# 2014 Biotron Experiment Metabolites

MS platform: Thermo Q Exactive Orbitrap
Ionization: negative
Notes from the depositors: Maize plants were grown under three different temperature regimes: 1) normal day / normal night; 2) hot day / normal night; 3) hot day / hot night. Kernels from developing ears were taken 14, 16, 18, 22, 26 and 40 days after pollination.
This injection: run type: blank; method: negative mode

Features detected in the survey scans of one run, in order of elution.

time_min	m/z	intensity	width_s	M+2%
17.32	133.0281	1.8e5	10	-
17.32	112.0189	7.4e4	2	-
17.32	89.9868	1.9e4	2	-
17.33	129.0557	2.1e4	6	-
17.34	135.0564	3.1e4	7	-
17.34	209.0704	2.5e4	2	-
17.34	164.9966	2.1e4	4	-
17.34	138.9599	3.7e4	6	-
17.34	136.0398	2.9e4	4	-
17.34	121.0172	2.4e4	7	-
17.35	90.0000	3.4e4	5	-
17.35	127.0513	2.5e4	4	-
17.36	118.9925	2.9e4	11	-
17.36	178.0046	2.5e4	3	-
17.36	112.0187	5.9e4	2	-
17.36	155.0316	3.5e4	8	-
17.36	146.0314	2.2e4	3	-
17.36	139.0513	2.1e4	2	-
17.36	153.0301	1.9e4	4	-
17.37	141.0456	6.7e4	4	-
17.37	139.0172	6.0e4	2	-
17.37	123.0437	2.7e4	3	-
17.37	201.0643	2.5e4	2	-
17.37	100.0063	6.0e4	7	-
17.37	90.0216	3.4e4	5	-
17.37	315.9762	2.5e4	3	-
17.39	132.9234	1.9e4	4	-
17.39	180.0397	2.3e4	5	-
17.40	112.0190	6.4e4	3	-
17.40	139.0173	6.2e4	2	-
17.40	173.9368	2.9e4	5	-
17.40	127.0257	2.7e4	3	-
17.40	143.0126	1.9e4	1	-
17.40	124.0065	5.9e4	3	-
17.40	97.0289	2.2e4	5	-
17.41	107.0010	2.3e4	5	-
17.41	113.9985	2.2e4	3	-
17.41	160.0342	1.8e4	4	-
17.41	163.0509	2.9e4	4	-
17.41	140.0379	1.8e4	4	-
